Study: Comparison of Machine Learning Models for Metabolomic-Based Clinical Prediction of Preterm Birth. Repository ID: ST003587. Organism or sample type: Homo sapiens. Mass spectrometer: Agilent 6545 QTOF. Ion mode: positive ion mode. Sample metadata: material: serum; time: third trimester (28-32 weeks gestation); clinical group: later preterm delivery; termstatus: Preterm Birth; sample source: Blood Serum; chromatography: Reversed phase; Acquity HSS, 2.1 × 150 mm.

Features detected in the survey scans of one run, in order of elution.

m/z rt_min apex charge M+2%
399.197 10.64 3.8e2 - -
361.234 10.64 3.0e2 - -
473.328 10.64 3.8e2 - -
110.008 10.64 2.6e2 - -
421.231 10.65 9.0e2 - -
70.494 10.65 4.0e2 - -
100.075 10.65 3.9e2 - -
299.161 10.66 3.8e2 - -
250.177 10.66 2.8e2 - -
262.143 10.66 1.4e3 - -
161.096 10.66 5.1e2 - -
259.064 10.66 3.7e2 - -
709.451 10.66 3.3e2 - -
399.248 10.66 2.9e2 - -
225.911 10.67 4.0e2 - -
300.090 10.67 3.6e2 - -
464.312 10.67 6.9e2 - -
590.401 10.67 3.6e2 - -
140.995 10.68 3.4e2 - -
85.941 10.69 3.2e2 - -
283.224 10.69 4.2e2 - -
184.003 10.70 4.0e2 - -
465.956 10.70 3.4e2 3 -
693.474 10.71 1.1e3 1 -
124.964 10.71 8.3e2 - -
687.438 10.71 5.1e2 - -
327.249 10.72 9.5e2 - -
197.917 10.72 3.3e2 - -
214.917 10.72 3.0e2 - -
567.887 10.72 6.9e2 2 -
90.976 10.72 4.0e2 - -
68.993 10.72 3.3e2 - -
117.959 10.72 3.1e2 - -
453.793 10.73 1.2e3 - -
687.939 10.74 3.5e2 - -
570.866 10.74 1.1e3 - -
371.275 10.74 8.9e2 - -
184.886 10.74 2.7e2 - -
415.301 10.75 3.7e2 - -
250.177 10.75 3.1e2 - -
397.197 10.76 5.8e2 - -
451.315 10.76 3.1e2 - -
64.016 10.76 3.1e2 - -
110.008 10.76 3.0e2 - -
450.814 10.77 5.6e2 - -
883.594 10.78 4.3e2 - -
559.374 10.78 3.2e2 - -
100.075 10.78 3.0e2 - -
442.299 10.78 2.5e2 - -
335.124 10.79 1.3e3 1 -
454.295 10.79 3.5e2 - -
64.016 10.79 3.3e2 - -
665.425 10.80 6.8e2 - -
451.315 10.80 3.1e2 - -
367.186 10.81 1.3e3 1 -
567.349 10.81 3.6e2 - -
225.910 10.81 2.7e2 - -
548.853 10.82 1.1e3 - -
546.375 10.82 4.0e2 - -
226.951 10.83 3.6e2 - -
438.286 10.83 3.3e2 - -
78.999 10.85 3.4e2 - -
156.890 10.85 2.9e2 - -
665.927 10.86 4.2e2 - -
154.966 10.86 2.8e2 - -
184.886 10.86 2.9e2 - -
319.223 10.87 3.1e2 - -
545.874 10.87 6.8e2 - -
141.958 10.87 3.1e2 - -
112.018 10.87 3.0e2 - -
643.412 10.88 8.9e2 2 -
64.016 10.88 3.3e2 - -
70.494 10.88 3.2e2 - -
839.567 10.89 6.0e2 - -
649.447 10.90 7.2e2 - -
640.934 10.90 3.0e2 - -
184.886 10.90 2.9e2 - -
428.801 10.91 4.2e2 - -
225.910 10.91 3.1e2 - -
402.262 10.91 2.7e2 - -
527.342 10.92 5.1e2 - -
495.291 10.92 4.1e2 - -
339.157 10.92 5.2e2 - -
349.176 10.92 4.5e2 - -
515.346 10.92 2.9e2 - -
154.966 10.93 2.6e2 - -
324.216 10.93 6.1e2 - -
579.290 10.93 4.3e2 - -
138.980 10.93 4.1e2 - -
283.223 10.93 2.8e2 - -
149.023 10.94 8.4e2 - -
279.158 10.94 7.8e2 - -
432.279 10.94 3.1e2 - -
371.275 10.94 3.0e2 - -
526.840 10.95 1.1e3 - -
523.861 10.95 7.1e2 2 -
622.402 10.95 2.8e2 - -
274.273 10.96 2.7e2 - -
411.092 10.97 3.6e2 - -
410.200 10.97 7.5e2 - -
445.293 10.98 6.4e2 - -
182.961 10.98 5.0e2 - -
499.977 10.98 3.1e2 - -
621.399 10.99 1.1e3 - -
409.767 11.00 3.6e2 - -
618.921 11.01 4.6e2 - -
225.911 11.01 3.0e2 - -
319.224 11.01 2.6e2 - -
331.187 11.01 1.2e3 - -
621.901 11.02 6.7e2 - -
795.541 11.02 5.9e2 - -
505.328 11.04 4.1e2 - -
502.349 11.04 3.8e2 - -
226.951 11.04 3.8e2 - -
409.266 11.06 8.2e2 - -
214.917 11.06 2.6e2 - -
605.421 11.07 3.7e2 - -
327.228 11.08 4.7e2 - -
600.389 11.08 3.4e2 - -
596.908 11.09 4.5e2 - -
117.959 11.09 3.1e2 - -
78.999 11.10 3.9e2 - -
225.910 11.10 3.7e2 - -
501.848 11.12 6.0e2 - -
327.249 11.12 4.6e2 - -
70.493 11.12 3.4e2 - -
599.887 11.13 7.1e2 - -
64.016 11.15 3.0e2 - -
365.135 11.16 2.8e2 - -
694.445 11.16 3.6e2 - -
599.386 11.17 1.2e3 - -
70.494 11.17 3.1e2 - -
184.886 11.17 3.3e2 - -
184.003 11.17 3.1e2 - -
114.956 11.18 4.2e2 - -
479.835 11.19 5.1e2 - -
61.007 11.20 3.5e2 - -
575.397 11.20 2.8e2 - -
751.515 11.21 5.6e2 - -
672.432 11.21 4.1e2 - -
100.075 11.21 2.8e2 - -
70.494 11.22 3.1e2 - -
577.373 11.23 1.1e3 2 -
484.470 11.23 2.8e2 - -
380.189 11.23 4.0e2 - -
460.267 11.23 2.7e2 - -
574.894 11.24 4.2e2 - -
483.317 11.24 2.9e2 - -
90.976 11.24 3.7e2 - -
112.018 11.24 2.6e2 - -
184.003 11.25 2.9e2 - -
184.886 11.26 2.9e2 - -
307.187 11.29 3.3e2 - -
672.933 11.29 3.2e2 - -
385.167 11.30 3.7e2 - -
91.008 11.32 1.2e3 - -
211.112 11.32 4.0e2 - -
439.187 11.32 7.7e2 - -
457.822 11.32 3.8e2 - -
85.941 11.33 3.8e2 - -
460.299 11.33 1.3e3 2 -
90.976 11.34 3.1e2 - -
89.507 11.34 2.8e2 - -
555.359 11.35 1.1e3 - -
61.007 11.35 3.7e2 - -
223.987 11.35 6.1e2 - -
362.179 11.35 5.0e2 - -
467.307 11.36 3.1e2 - -
391.186 11.36 1.1e3 1 -
555.861 11.36 6.6e2 - -
225.910 11.36 3.3e2 - -
552.882 11.37 4.3e2 - -
269.208 11.38 3.7e2 - -
650.419 11.38 5.0e2 - -
70.494 11.40 2.4e2 - -
707.489 11.41 3.2e2 - -
384.251 11.43 3.0e2 - -
243.884 11.43 3.4e2 - -
89.507 11.44 2.6e2 - -
100.075 11.44 3.4e2 - -
203.971 11.46 6.0e2 - -
201.976 11.46 1.3e3 - -
479.260 11.46 6.6e2 - -
327.228 11.46 6.1e2 - -
145.954 11.46 4.7e2 - -
365.135 11.46 3.0e2 - -
533.848 11.47 5.4e2 - -
561.395 11.47 2.6e2 - -
64.016 11.49 3.0e2 - -
78.999 11.49 4.5e2 - -
85.940 11.49 3.7e2 - -
628.907 11.49 3.4e2 - -
112.018 11.49 2.9e2 - -
274.272 11.49 2.4e2 - -
90.976 11.50 3.3e2 - -
321.238 11.50 2.8e2 - -
225.911 11.50 2.5e2 - -
530.869 11.51 4.3e2 - -
533.346 11.52 8.0e2 - -
628.407 11.52 5.4e2 - -
438.286 11.54 5.2e2 - -
473.343 11.55 2.5e2 - -
184.886 11.57 2.5e2 - -
297.239 11.58 2.9e2 - -
100.075 11.59 2.8e2 - -
105.953 11.60 1.1e3 - -
368.423 11.60 8.2e2 - -
90.976 11.60 4.1e2 - -
269.208 11.61 3.9e2 - -
511.333 11.62 6.8e2 - -
606.393 11.62 5.8e2 - -
85.941 11.62 3.5e2 - -
511.835 11.64 4.6e2 - -
606.895 11.65 3.8e2 - -
508.855 11.66 3.0e2 - -
425.213 11.66 3.4e2 - -
297.203 11.67 3.1e2 - -
78.999 11.68 3.8e2 - -
160.949 11.69 4.2e2 - -
112.018 11.71 3.0e2 - -
311.218 11.72 3.2e2 - -
584.380 11.72 5.2e2 2 -
493.275 11.73 5.0e2 - -
64.016 11.74 3.0e2 - -
284.910 11.74 2.9e2 - -
160.948 11.75 4.2e2 - -
184.887 11.75 3.0e2 - -
550.626 11.75 2.6e2 - -
489.320 11.76 5.3e2 - -
341.265 11.77 5.7e2 - -
309.202 11.78 1.4e3 1 -
489.822 11.79 3.3e2 - -
359.150 11.83 3.5e2 - -
496.328 11.83 3.2e2 - -
145.985 11.84 4.8e2 - -
90.976 11.85 3.7e2 - -
562.367 11.86 4.3e2 - -
101.071 11.87 5.0e2 - -
64.015 11.87 3.6e2 - -
562.870 11.89 3.0e2 - -
467.307 11.91 3.5e2 - -
335.151 11.92 9.7e2 - -
522.595 11.92 2.7e2 - -
467.536 11.93 5.2e2 - -
466.533 11.95 1.4e3 - -
160.948 11.96 2.7e2 - -
118.122 11.98 1.0e3 - -
312.258 11.98 3.9e2 - -
355.281 11.98 1.1e3 - -
162.906 11.99 2.9e2 - -
112.018 11.99 3.6e2 - -
350.304 12.02 3.7e2 - -
327.228 12.02 5.8e2 - -
92.006 12.03 3.5e2 - -
90.976 12.03 6.2e2 - -
273.179 12.03 3.0e2 - -
460.361 12.04 1.3e3 1 -
459.267 12.04 9.4e2 - -
140.068 12.04 7.2e2 - -
326.161 12.04 5.7e2 - -
492.548 12.04 3.8e2 - -
138.979 12.04 2.7e2 - -
294.938 12.05 2.8e2 - -
243.941 12.06 4.1e2 - -
64.015 12.06 3.3e2 - -
507.292 12.06 5.2e2 - -
530.367 12.06 3.2e2 - -
485.111 12.06 3.2e2 - -
182.961 12.07 3.1e2 - -
480.548 12.09 3.2e2 - -
203.971 12.10 3.4e2 - -
540.355 12.12 2.9e2 - -
100.075 12.12 2.5e2 - -
443.332 12.13 4.1e2 - -
492.548 12.15 2.9e2 - -
124.087 12.15 1.4e3 - -
123.092 12.16 1.4e3 - -
117.960 12.17 2.6e2 - -
536.574 12.17 3.4e2 - -
138.980 12.18 2.8e2 - -
78.999 12.19 3.1e2 - -
329.246 12.19 1.2e3 1 -
373.210 12.20 1.3e3 - -
441.201 12.20 5.9e2 - -
247.167 12.20 3.1e2 - -
461.271 12.20 4.3e2 - -
453.154 12.21 3.8e2 - -
141.983 12.22 3.3e2 - -
140.068 12.23 5.7e2 - -
138.980 12.23 3.6e2 - -
274.272 12.23 3.6e2 - -
203.971 12.23 3.1e2 - -
314.268 12.24 1.3e3 - -
311.149 12.25 9.2e2 - -
313.146 12.25 3.4e2 - -
368.424 12.25 2.8e2 - -
188.977 12.26 2.9e2 - -
294.938 12.27 3.7e2 - -
87.936 12.29 2.7e2 - -
145.985 12.30 4.1e2 - -
128.963 12.30 3.0e2 - -
247.166 12.30 3.4e2 - -
520.579 12.31 9.2e2 - -
269.208 12.31 4.5e2 - -
430.912 12.31 3.4e2 - -
115.964 12.31 1.0e3 - -
117.959 12.32 3.9e2 - -
286.906 12.33 3.8e2 - -
162.906 12.33 2.4e2 - -
111.020 12.34 6.9e2 - -
460.268 12.34 1.5e3 - -
508.580 12.35 8.8e2 - -
521.583 12.35 3.8e2 - -
417.198 12.35 4.0e2 - -
497.138 12.35 2.3e2 - -
429.153 12.36 9.6e2 - -
349.210 12.36 8.1e2 - -
365.159 12.36 6.7e2 - -
431.149 12.36 3.6e2 - -
509.582 12.36 3.6e2 - -
112.018 12.36 3.3e2 - -
540.533 12.37 3.0e2 - -
114.956 12.38 8.0e2 - -
388.210 12.38 2.9e2 - -
381.203 12.39 7.3e2 - -
142.991 12.39 5.5e2 - -
100.956 12.39 1.3e3 - -
139.987 12.39 1.2e3 - -
126.967 12.39 7.2e2 - -
383.200 12.39 3.4e2 - -
188.979 12.40 4.0e2 - -
576.330 12.40 5.8e2 - -
185.988 12.40 4.2e2 - -
128.963 12.41 3.4e2 - -
282.278 12.41 4.3e2 - -
85.941 12.42 7.0e2 - -
430.912 12.42 3.2e2 - -
145.955 12.43 1.2e3 - -
286.905 12.43 3.6e2 - -
637.302 12.44 4.4e2 - -
84.945 12.44 4.6e2 - -
245.879 12.44 4.1e2 - -
101.964 12.45 6.6e2 - -
140.995 12.45 1.4e3 - -
141.983 12.45 5.1e2 - -
564.606 12.45 3.3e2 - -
568.564 12.47 9.1e2 1 -
405.153 12.47 1.5e3 1 38
463.338 12.47 4.1e2 - -
441.296 12.47 3.2e2 - -
727.273 12.48 1.4e3 1 -
341.159 12.48 7.8e2 - -
281.247 12.48 6.4e2 - -
707.374 12.48 4.7e2 - -
473.140 12.48 3.4e2 - -
540.533 12.48 2.7e2 - -
90.976 12.49 1.0e3 - -
353.264 12.49 6.9e2 - -
140.068 12.49 1.5e3 - -
437.192 12.49 1.2e3 1 -
535.395 12.49 6.6e2 - -
325.210 12.49 5.4e2 - -
393.197 12.49 4.2e2 - -
274.273 12.49 3.8e2 - -
489.353 12.49 3.7e2 - -
509.379 12.51 5.6e2 - -
184.888 12.52 2.5e2 - -
381.203 12.54 8.0e2 - -
383.199 12.54 3.1e2 - -
524.602 12.54 8.2e2 - -
453.346 12.54 2.7e2 - -
84.945 12.56 3.5e2 - -
128.963 12.56 3.5e2 - -
461.271 12.56 3.3e2 - -
388.210 12.56 2.9e2 - -
141.983 12.56 3.7e2 - -
245.879 12.57 5.1e2 - -
188.978 12.57 3.3e2 - -
243.884 12.58 1.3e3 - -
286.906 12.60 4.0e2 - -
101.071 12.60 3.6e2 - -
284.909 12.61 1.0e3 - -
548.611 12.61 7.4e2 1 -
269.208 12.61 4.6e2 - -
185.988 12.61 3.9e2 - -
350.211 12.62 8.3e2 - -
128.963 12.63 2.6e2 - -
142.991 12.66 4.1e2 - -
536.611 12.71 7.3e2 1 -
461.270 12.72 3.4e2 - -
274.273 12.73 3.1e2 - -
296.294 12.76 3.6e2 - -
145.985 12.78 3.6e2 - -
313.234 12.78 2.7e2 - -
337.104 12.79 3.9e2 - -
90.976 12.83 3.6e2 - -
552.633 12.85 7.9e2 - -
491.369 12.88 9.5e2 - -
286.906 12.88 2.6e2 - -
469.387 12.89 4.2e2 - -
